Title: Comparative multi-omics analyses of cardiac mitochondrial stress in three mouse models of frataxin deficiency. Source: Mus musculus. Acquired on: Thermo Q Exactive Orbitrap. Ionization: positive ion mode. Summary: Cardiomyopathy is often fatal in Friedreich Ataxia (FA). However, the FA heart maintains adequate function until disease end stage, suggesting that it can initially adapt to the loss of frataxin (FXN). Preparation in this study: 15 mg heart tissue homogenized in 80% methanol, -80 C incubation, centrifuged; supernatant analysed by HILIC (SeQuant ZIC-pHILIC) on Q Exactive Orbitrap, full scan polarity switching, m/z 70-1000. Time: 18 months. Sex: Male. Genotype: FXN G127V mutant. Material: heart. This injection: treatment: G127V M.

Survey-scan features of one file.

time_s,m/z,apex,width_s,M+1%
658,118.086,2.1e6,18,-
659,399.145,3.2e6,11,16
659,198.085,6.8e5,7,-
659,426.048,5.2e5,9,-
660,261.145,9.4e6,11,12
660,106.050,2.8e6,15,4
661,176.103,3.0e7,15,6
661,159.077,8.9e6,15,7
661,559.159,1.2e6,11,21
661,370.052,1.2e6,18,11
663,113.071,4.8e5,17,7
663,177.101,3.1e5,15,-
663,200.103,3.1e5,15,-
663,717.116,3.1e5,16,20
664,176.100,3.4e5,6,-
665,666.133,4.6e6,15,25
665,136.062,3.3e6,41,-
665,260.135,6.1e5,18,-
666,348.070,6.8e7,15,10
666,695.134,2.7e6,12,25
668,184.065,7.3e5,9,-
669,118.086,1.4e6,4,-
670,531.137,3.3e6,11,17
670,288.075,7.4e5,15,10
670,115.070,4.4e5,57,-
671,184.073,9.8e7,13,5
671,90.055,8.9e5,9,-
671,270.064,5.4e5,13,11
671,379.128,4.0e5,13,19
672,83.060,4.5e6,23,-
672,367.140,1.4e6,10,11
672,185.071,3.2e5,10,-
675,118.086,1.7e6,9,-
675,262.051,1.4e6,16,4
675,655.155,7.8e5,11,22
675,206.055,4.4e5,26,8
676,491.158,6.9e5,10,20
676,136.097,4.7e5,34,-
679,308.091,4.6e7,15,11
679,90.055,6.2e5,9,-
679,179.049,3.9e5,15,8
680,118.086,1.7e6,6,-
680,245.113,1.1e6,12,12
681,615.176,9.7e5,11,25
682,326.108,4.4e5,14,13
682,637.158,3.9e5,11,28
685,330.073,6.9e6,11,10
685,84.044,1.3e6,5,-
686,81.045,1.0e6,22,-
686,346.047,5.0e5,11,10
686,352.055,3.0e5,13,-
687,131.053,1.1e6,6,15
687,90.055,7.8e5,11,-
690,214.091,3.0e5,26,-
691,148.061,2.1e8,12,6
691,130.050,2.6e7,13,-
691,102.055,3.3e6,12,4
691,171.077,2.9e6,13,7
691,84.044,2.3e6,10,5
691,81.045,9.9e5,272,-
691,149.058,7.7e5,13,-
691,194.085,4.7e5,26,12
691,74.096,3.5e5,386,-
692,171.149,1.5e6,33,-
692,317.083,8.3e5,12,16
692,295.114,7.7e5,13,11
692,666.133,7.7e5,13,24
692,333.061,7.2e5,13,-
692,480.114,4.3e5,11,19
692,170.043,4.3e5,13,-
693,212.095,6.7e6,25,8
693,192.024,8.4e5,13,6
693,165.051,8.2e5,67,-
693,234.077,6.6e5,30,-
693,288.075,4.6e5,13,10
694,83.060,3.9e6,20,-
694,90.055,7.5e5,204,-
694,171.113,7.1e5,401,-
694,148.052,5.3e5,13,-
694,268.104,4.7e5,286,12
694,95.060,3.9e5,271,-
697,293.084,7.2e5,17,-
697,768.123,5.1e5,15,24
698,511.097,5.4e5,14,17
699,162.076,1.0e6,15,7
701,489.115,2.5e6,12,17
701,231.098,1.4e6,14,10
703,88.039,9.9e5,11,3
703,116.034,9.7e5,11,4
703,137.071,5.4e5,62,9
703,157.061,3.4e5,11,-
704,134.045,1.4e7,11,4
704,122.081,4.6e6,27,-
704,118.086,2.2e6,34,-
706,305.029,5.5e5,11,8
707,289.052,3.0e5,13,-
708,206.152,5.4e5,13,-
710,178.009,9.1e5,17,5
711,249.064,4.3e5,20,8
715,181.029,1.1e6,64,-
715,233.150,4.5e5,9,8
716,216.985,3.2e5,9,-
719,148.061,2.4e6,8,-
719,310.113,6.4e5,10,15
720,132.077,3.8e6,13,-
720,384.115,3.1e6,10,15
721,262.103,3.1e5,13,10
722,142.027,2.9e6,6,2
722,83.060,2.7e6,19,-
722,190.048,8.3e5,13,4
724,173.021,1.1e7,11,3
724,195.003,2.3e6,14,3
724,345.035,2.1e6,10,7
724,140.011,1.8e6,13,3
724,98.984,9.0e5,13,-
724,367.017,6.6e5,11,6
724,314.040,6.0e5,10,6
726,560.080,3.8e5,11,20
731,406.039,3.5e5,10,9
731,384.057,3.0e5,10,8
733,122.081,4.1e6,41,-
734,212.043,1.7e7,13,4
734,132.077,4.8e6,33,-
735,423.079,9.8e5,10,9
735,305.047,3.0e5,14,8
736,234.025,6.9e5,13,4
738,83.060,2.7e6,18,-
739,257.090,8.7e5,17,7
742,241.049,1.0e6,14,7
742,181.029,9.8e5,17,-
742,428.037,9.3e5,23,10
742,245.042,4.1e5,14,7
744,608.089,4.6e5,14,19
747,242.642,3.9e5,15,27
748,447.068,6.1e5,14,14
749,147.077,1.3e6,16,-
752,349.055,1.5e7,15,10
752,137.046,6.1e6,14,5
752,83.060,3.4e6,14,-
752,371.036,1.6e6,15,9
752,697.102,1.6e6,10,24
752,719.084,3.2e5,10,21
753,204.087,1.2e6,9,9
753,138.055,3.4e5,326,-
753,447.032,3.4e5,10,-
753,186.076,3.2e5,9,9
754,348.071,1.3e6,16,16
756,205.119,1.1e6,11,8
756,324.059,3.2e5,20,11
761,83.060,2.4e6,8,-
762,416.861,4.0e5,14,6
762,438.843,3.7e5,15,-
766,123.055,2.5e6,6,-
767,283.019,4.5e5,20,7
767,291.130,4.0e5,14,11
768,132.077,3.6e6,6,-
768,136.062,1.9e6,6,-
768,243.027,3.2e5,19,6
770,175.144,3.1e5,21,10
772,261.037,3.4e5,17,6
774,83.060,2.2e6,32,-
776,136.062,1.9e6,9,-
778,123.055,2.4e6,9,-
786,142.948,4.3e5,66,-
787,123.055,2.5e6,15,-
788,132.077,3.6e6,29,-
788,118.086,2.3e6,111,-
788,136.062,1.9e6,11,-
790,122.081,2.9e6,77,-
791,147.077,7.4e5,9,-
792,203.151,1.3e6,22,8
797,136.062,1.8e6,22,-
800,364.065,1.9e6,17,-
800,386.047,4.2e5,17,9
805,283.019,5.6e5,17,7
805,278.064,5.5e5,17,6
807,132.077,3.2e6,29,-
807,261.037,5.2e5,17,8
815,136.062,1.7e6,5,-
819,123.055,2.7e6,53,-
823,179.129,1.3e6,13,19
824,357.250,2.6e6,25,18
828,635.142,6.4e5,17,25
829,189.160,4.7e6,19,9
829,613.160,3.6e6,16,25
829,112.087,3.9e5,65,-
831,83.060,2.5e6,28,-
831,136.062,1.7e6,13,-
845,136.062,1.6e6,5,-
852,667.084,3.1e5,16,22
855,191.139,6.4e5,18,8
856,122.081,2.3e6,188,-
856,136.062,1.7e6,18,-
858,291.082,3.2e5,15,11
862,118.086,2.3e6,223,6
863,132.077,2.3e6,76,-
868,136.062,1.6e6,5,-
872,123.055,2.5e6,28,-
874,136.062,1.5e6,5,-
875,338.031,1.9e6,17,8
